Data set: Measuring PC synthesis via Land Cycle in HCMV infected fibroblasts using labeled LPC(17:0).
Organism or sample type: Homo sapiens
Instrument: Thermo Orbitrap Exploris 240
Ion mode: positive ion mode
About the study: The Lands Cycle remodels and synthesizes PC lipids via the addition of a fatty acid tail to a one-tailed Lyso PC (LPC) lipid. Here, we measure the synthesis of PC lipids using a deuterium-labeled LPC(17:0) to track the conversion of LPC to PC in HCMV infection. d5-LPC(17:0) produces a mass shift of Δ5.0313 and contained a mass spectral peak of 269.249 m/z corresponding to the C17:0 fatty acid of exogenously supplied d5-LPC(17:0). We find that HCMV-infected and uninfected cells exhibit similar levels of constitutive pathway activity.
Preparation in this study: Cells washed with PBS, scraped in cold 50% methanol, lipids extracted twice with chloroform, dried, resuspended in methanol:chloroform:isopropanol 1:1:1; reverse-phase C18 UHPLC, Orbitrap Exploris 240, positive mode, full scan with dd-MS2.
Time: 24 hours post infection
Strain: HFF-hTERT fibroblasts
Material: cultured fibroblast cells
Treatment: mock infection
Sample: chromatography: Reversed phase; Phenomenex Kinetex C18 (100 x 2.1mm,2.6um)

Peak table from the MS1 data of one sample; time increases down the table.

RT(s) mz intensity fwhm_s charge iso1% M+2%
425 738.503 6.6e5 9 1 52 -
426 1263.830 4.7e6 4 1 73 32
426 737.584 3.4e6 15 - - -
426 1285.812 1.1e6 5 1 82 39
426 536.504 9.5e5 4 1 40 -
427 740.521 3.0e6 6 1 45 11
428 722.511 2.1e6 6 1 52 14
428 762.503 8.6e5 6 1 54 -
428 732.553 6.1e7 14 1 46 11
428 920.620 8.8e5 5 1 55 22
428 506.493 7.4e5 4 1 35 -
428 925.576 6.2e5 5 1 55 22
429 908.621 8.5e5 6 1 46 18
429 744.493 7.1e5 6 1 47 -
431 822.523 6.6e5 12 1 53 -
432 806.568 3.7e6 17 1 46 -
432 794.568 3.7e6 12 1 50 14
432 738.587 2.5e6 11 1 33 8
432 790.537 1.8e6 6 1 54 -
432 716.603 1.7e6 4 - - -
432 858.620 8.5e5 4 1 43 19
432 812.519 6.3e5 5 1 48 -
433 799.600 5.0e6 11 1 51 16
433 704.522 4.6e6 6 1 41 -
433 749.581 2.4e6 21 - - -
433 726.504 1.6e6 6 1 42 9
433 967.631 6.5e5 5 1 60 -
434 720.553 1.3e7 11 1 41 10
434 782.568 8.9e6 12 1 53 13
434 536.165 7.6e6 4 1 32 24
434 766.537 4.7e6 10 1 54 -
434 503.107 1.8e6 5 1 32 20
434 788.519 1.5e6 6 1 61 -
434 519.139 8.1e5 4 1 36 -
435 758.568 5.4e7 14 1 49 12
435 763.600 4.7e6 14 1 42 -
435 725.584 3.4e6 12 1 42 -
435 770.568 2.6e6 19 - - -
436 719.605 2.5e7 9 1 44 10
436 741.587 2.9e6 8 1 51 9
436 743.540 7.4e5 10 - - -
437 812.540 1.4e6 12 1 59 -
437 884.636 7.1e5 4 1 42 -
437 761.577 1.1e6 15 - - -
438 790.558 4.1e6 20 1 40 12
438 832.584 2.3e6 10 1 54 20
438 579.402 1.6e6 6 1 33 12
438 775.597 1.5e6 18 1 77 -
438 1103.866 6.9e5 5 1 74 -
438 690.543 6.8e5 11 1 48 -
439 558.472 2.8e7 7 1 33 7
439 642.566 1.9e7 7 1 40 10
439 397.331 1.6e7 7 1 25 4
439 731.605 1.1e7 8 1 43 -
439 563.428 8.1e6 7 1 34 6
439 369.300 5.5e6 7 1 28 -
439 730.537 4.6e6 7 1 46 -
439 628.551 3.4e6 6 1 52 10
439 600.519 2.3e6 7 1 53 13
439 771.572 1.4e6 16 - - -
439 640.551 8.9e5 6 1 38 -
440 778.537 6.1e6 5 1 56 -
440 800.519 1.7e6 5 1 50 -
440 753.587 9.8e5 8 1 44 -
440 585.483 8.6e5 6 1 41 -
440 830.565 7.3e5 14 - - -
441 808.584 1.0e7 13 1 51 13
441 425.362 1.5e6 7 - - -
441 752.519 1.1e6 8 1 50 -
441 746.569 1.1e8 13 1 47 12
441 751.600 3.5e7 12 1 43 11
441 813.615 1.7e6 14 - - -
442 754.537 1.3e7 5 1 42 9
442 748.526 6.1e6 5 1 48 9
442 776.519 2.7e6 6 1 58 -
442 770.508 1.7e6 6 1 53 -
442 750.594 1.4e6 10 - - -
442 692.558 8.9e5 12 1 45 -
442 679.598 8.2e5 7 1 53 -
442 798.501 7.1e5 5 1 52 -
444 520.509 2.5e7 5 1 36 6
444 538.519 8.7e6 4 1 39 6
444 560.501 4.9e6 4 1 35 7
444 639.639 2.7e6 5 1 40 -
444 564.515 1.5e6 4 1 40 -
444 502.498 1.3e6 5 1 39 -
444 665.636 9.0e5 5 1 53 -
445 724.527 1.3e7 6 1 46 11
445 746.509 4.2e6 4 1 38 6
445 794.625 9.7e5 9 - - -
445 768.490 8.0e5 6 1 36 -
445 1133.774 8.0e5 3 - - -
445 1132.771 7.0e5 5 - - -
445 764.573 7.4e6 4 1 58 -
445 680.479 3.7e6 6 1 48 11
445 750.557 2.4e6 5 1 70 -
445 742.538 1.5e6 5 - - -
445 814.618 8.5e5 14 1 30 -
446 663.453 1.9e7 5 1 43 10
446 784.584 1.8e7 17 1 52 14
446 825.615 8.3e6 9 1 50 15
446 762.623 6.7e6 5 1 52 12
446 820.584 5.4e6 9 1 49 16
446 716.558 2.2e6 12 1 50 -
446 722.526 9.4e5 5 1 58 -
446 685.435 8.2e5 5 1 61 -
447 718.537 1.9e7 6 1 50 9
447 740.519 5.0e6 6 1 43 7
447 723.569 1.8e6 5 1 51 -
447 577.519 1.1e6 5 1 40 -
447 762.501 9.5e5 6 1 52 -
447 795.629 6.0e5 7 - - -
448 772.584 5.7e7 12 1 50 14
448 780.552 4.1e6 6 1 51 -
448 774.542 2.8e6 6 1 52 17
448 796.524 1.2e6 5 1 43 -
448 818.566 9.5e5 10 1 57 -
448 802.535 7.9e5 5 1 68 -
448 734.569 4.4e7 10 1 46 11
448 801.615 3.0e7 10 1 49 14
448 739.600 6.1e6 10 1 44 11
448 721.645 1.8e6 7 1 51 13
448 823.600 1.7e6 13 - - -
448 1287.828 1.0e6 5 1 86 -
449 796.584 2.0e7 10 1 51 12
449 777.615 2.0e7 12 1 47 13
449 565.566 2.4e6 5 1 36 -
449 1265.845 2.2e6 4 1 83 36
450 750.542 1.0e7 6 1 47 11
450 733.621 7.3e6 9 1 52 12
450 772.524 3.1e6 6 1 54 -
450 790.619 1.6e6 10 1 30 -
450 1359.848 1.2e6 4 1 63 -
450 755.603 9.3e5 6 1 36 -
450 1337.867 8.2e5 4 1 89 -
450 794.506 6.8e5 3 - - -
451 824.602 8.0e5 12 - - -
451 688.527 6.4e5 6 1 56 -
452 788.516 7.8e5 6 1 50 -
452 783.068 6.7e5 10 - - -
452 766.534 5.0e6 6 1 50 -
452 850.553 1.9e6 10 1 46 -
452 704.558 7.6e5 10 - - -
452 603.534 7.0e5 4 - - -
453 760.584 3.5e8 10 1 49 12
453 744.553 1.9e7 6 1 43 -
453 782.566 1.7e7 11 1 52 7
453 792.553 5.1e6 4 1 53 -
453 827.631 3.3e6 12 1 49 21
453 822.600 3.3e6 10 - - -
453 764.609 3.1e6 13 - - -
453 766.573 2.7e6 10 1 47 -
453 745.621 2.4e6 8 1 60 -
453 804.623 1.1e6 10 - - -
453 742.574 1.0e6 8 - - -
454 540.535 4.1e6 5 1 37 -
454 706.538 1.6e6 6 1 52 -
454 798.539 1.6e6 7 1 39 -
454 814.534 1.1e6 5 1 49 -
455 765.615 9.2e7 11 1 46 12
455 562.516 7.4e5 3 - - -
456 762.542 3.5e6 6 1 53 -
456 784.524 1.4e6 5 1 32 -
456 785.082 6.3e5 8 - - -
456 768.552 2.0e7 5 1 47 11
456 790.534 4.7e6 5 1 46 8
456 776.558 8.5e5 6 - - -
456 706.574 8.4e5 13 1 56 -
456 812.517 7.3e5 5 1 65 -
456 855.584 6.5e5 9 - - -
457 792.589 2.1e6 15 1 57 -
457 867.543 7.5e5 10 - - -
458 730.574 1.5e6 12 1 61 -
459 534.524 4.6e6 4 1 41 -
459 738.543 3.7e6 5 1 44 -
459 768.589 2.5e6 17 - - -
459 552.535 1.2e6 5 1 44 -
459 574.517 9.4e5 4 1 36 -
460 786.599 1.5e8 11 1 49 13
460 756.553 3.9e6 6 1 48 -
460 1108.771 1.6e6 5 1 64 28
460 778.535 9.6e5 5 1 44 -
460 818.605 9.6e5 12 1 61 -
460 839.631 6.3e5 10 1 53 -
460 732.553 3.0e7 6 1 45 -
460 754.535 6.3e6 6 1 44 7
460 737.585 3.9e6 6 1 42 -
460 591.534 1.3e6 6 - - -
460 776.516 1.3e6 6 1 61 -
460 1130.752 9.1e5 4 1 78 -
460 1486.081 7.9e5 3 1 86 -
460 833.673 6.6e5 3 - - -
461 764.639 1.1e7 5 1 43 11
461 834.599 3.1e6 13 1 64 -
461 816.550 7.3e5 6 1 42 -
462 748.584 5.2e7 10 1 50 11
462 753.615 2.1e7 10 1 43 12
462 810.600 1.4e7 17 1 59 14
462 537.535 1.3e7 4 1 30 8
462 791.631 1.1e7 13 1 48 13
